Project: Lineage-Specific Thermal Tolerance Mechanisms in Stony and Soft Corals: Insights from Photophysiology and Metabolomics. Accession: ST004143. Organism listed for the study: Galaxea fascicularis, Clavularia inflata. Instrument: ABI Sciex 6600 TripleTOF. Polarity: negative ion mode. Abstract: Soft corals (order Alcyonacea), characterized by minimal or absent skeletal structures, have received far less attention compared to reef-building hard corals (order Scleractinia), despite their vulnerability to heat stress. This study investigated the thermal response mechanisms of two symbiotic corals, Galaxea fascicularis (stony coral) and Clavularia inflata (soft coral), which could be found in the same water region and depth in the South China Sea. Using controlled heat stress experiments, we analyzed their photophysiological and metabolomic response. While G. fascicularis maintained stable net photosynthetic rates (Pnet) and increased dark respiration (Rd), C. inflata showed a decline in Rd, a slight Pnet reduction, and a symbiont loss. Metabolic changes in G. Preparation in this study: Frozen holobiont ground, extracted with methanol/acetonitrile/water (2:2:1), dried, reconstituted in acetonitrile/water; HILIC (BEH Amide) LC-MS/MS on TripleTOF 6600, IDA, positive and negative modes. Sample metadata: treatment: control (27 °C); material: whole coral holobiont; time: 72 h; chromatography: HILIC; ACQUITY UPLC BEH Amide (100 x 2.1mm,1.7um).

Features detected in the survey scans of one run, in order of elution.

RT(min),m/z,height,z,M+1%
10.32,93.009,8.3e6,-,-
10.33,94.981,7.7e6,-,-
10.35,90.010,5.9e6,-,-
10.35,110.000,2.3e6,-,-
10.35,254.031,8.7e5,-,-
10.40,128.968,9.6e6,-,-
10.40,134.000,6.8e6,-,-
10.41,109.004,6.5e6,-,-
10.46,112.999,2.0e6,-,-
10.47,305.820,6.9e5,-,-
10.48,118.005,7.4e6,-,-
10.48,109.004,6.7e6,-,-
10.48,188.398,2.4e6,-,-
10.48,96.970,7.4e5,-,-
10.49,103.015,7.9e6,-,-
10.50,135.945,1.2e7,1,4
10.50,85.006,1.2e6,-,-
10.52,91.030,1.3e7,-,-
10.52,106.041,1.1e7,-,-
10.52,99.020,8.8e6,-,-
10.52,122.000,7.1e6,-,-
10.52,82.041,4.3e6,-,-
10.52,121.004,3.5e6,-,-
10.52,136.943,2.8e6,-,-
10.52,304.812,1.2e6,-,-
10.52,184.000,1.1e6,-,-
10.52,139.938,7.2e5,-,-
10.53,110.940,4.2e6,-,-
10.53,377.804,1.1e6,-,-
10.56,135.945,1.0e7,-,-
10.56,99.020,8.6e6,-,-
10.56,93.009,8.4e6,-,-
10.57,128.968,9.6e6,-,-
10.58,91.030,1.3e7,-,-
10.58,109.004,5.9e6,-,-
10.60,82.041,4.4e6,-,-
10.62,103.015,7.1e6,-,-
10.63,91.030,1.4e7,-,-
10.63,106.041,1.0e7,-,-
10.63,87.020,8.7e6,-,-
10.63,99.020,8.6e6,-,-
10.63,122.000,5.9e6,-,-
10.63,112.015,2.8e6,-,-
10.65,121.004,3.0e6,-,-
10.70,109.004,5.4e6,-,-
10.73,93.009,8.1e6,-,-
10.73,112.015,2.9e6,-,-
10.73,121.004,2.9e6,-,-
10.76,99.020,8.6e6,-,-
10.76,103.015,7.5e6,-,-
10.79,122.000,5.5e6,-,-
10.80,87.020,9.2e6,1,4
10.80,93.009,8.1e6,-,-
10.80,112.015,2.9e6,-,-
10.83,91.030,1.4e7,-,-
10.83,105.046,2.7e6,-,-
10.85,128.968,7.6e6,-,-
10.86,91.030,1.5e7,-,-
10.87,83.025,1.5e7,-,-
10.87,99.020,8.8e6,-,-
10.87,79.030,8.1e6,-,-
10.87,112.015,3.0e6,-,-
10.88,93.009,7.6e6,-,-
10.89,105.046,2.6e6,1,10
10.92,94.981,8.3e6,-,-
10.95,122.000,5.3e6,-,-
10.95,112.015,3.0e6,-,-
10.96,93.009,8.2e6,-,-
10.97,106.041,9.6e6,-,-
10.98,79.030,7.9e6,-,-
10.98,103.015,7.7e6,-,-
10.99,105.046,2.7e6,-,-
11.01,87.020,9.6e6,-,-
11.01,106.041,9.1e6,-,-
11.01,94.981,8.1e6,-,-
11.01,79.030,7.8e6,-,-
11.01,82.041,4.5e6,-,-
11.03,99.020,8.8e6,-,-
11.03,93.009,7.8e6,-,-
11.04,122.000,5.2e6,-,-
11.09,99.020,8.9e6,-,-
11.09,94.981,8.1e6,-,-
11.13,122.000,5.6e6,-,-
11.13,82.030,3.3e6,-,-
11.14,109.004,5.6e6,-,-
11.15,108.020,6.2e6,-,-
11.16,90.010,1.4e7,-,-
11.16,106.041,1.0e7,-,-
11.16,93.009,8.4e6,-,-
11.18,108.020,6.7e6,-,-
11.19,106.041,1.1e7,-,-
11.19,128.968,8.7e6,-,-
11.19,100.999,6.4e6,-,-
11.20,103.015,9.8e6,-,-
11.20,99.020,8.8e6,-,-
11.24,106.041,1.0e7,-,-
11.24,109.004,6.1e6,-,-
11.30,103.015,1.1e7,-,-
11.34,128.968,9.2e6,-,-
11.34,99.020,8.8e6,-,-
11.34,100.999,7.1e6,-,-
11.34,82.041,3.8e6,-,-
11.46,91.030,1.2e7,-,-
11.46,99.020,8.9e6,-,-
11.46,100.999,7.0e6,-,-
11.47,79.030,7.1e6,-,-
11.48,128.967,9.2e6,-,-
11.48,116.025,8.1e6,-,-
11.48,118.005,7.5e6,-,-
11.49,122.000,6.8e6,-,-
11.49,89.014,5.8e6,-,-
11.49,82.041,3.9e6,-,-
11.50,108.020,7.7e6,-,-
11.50,112.015,2.9e6,-,-
11.52,91.030,1.2e7,-,-
11.52,106.041,1.1e7,-,-
11.52,100.999,7.2e6,-,-
11.54,93.009,9.3e6,-,-
11.56,106.041,1.1e7,-,-
11.62,103.015,1.2e7,-,-
11.62,128.968,9.5e6,-,-
11.65,82.030,2.8e6,-,-
11.72,106.041,1.0e7,-,-
11.72,93.009,9.3e6,-,-
11.72,108.020,8.5e6,-,-
11.77,91.013,1.1e6,-,-
11.78,108.020,7.4e6,-,-
11.78,122.036,2.5e6,-,-
11.79,99.020,8.9e6,-,-
11.84,117.929,3.0e6,-,-
11.85,93.009,9.7e6,-,-
11.86,106.041,1.2e7,-,-
11.86,91.030,1.1e7,-,-
11.86,99.020,8.7e6,-,-
11.86,114.010,2.6e6,-,-
11.96,99.020,9.0e6,-,-
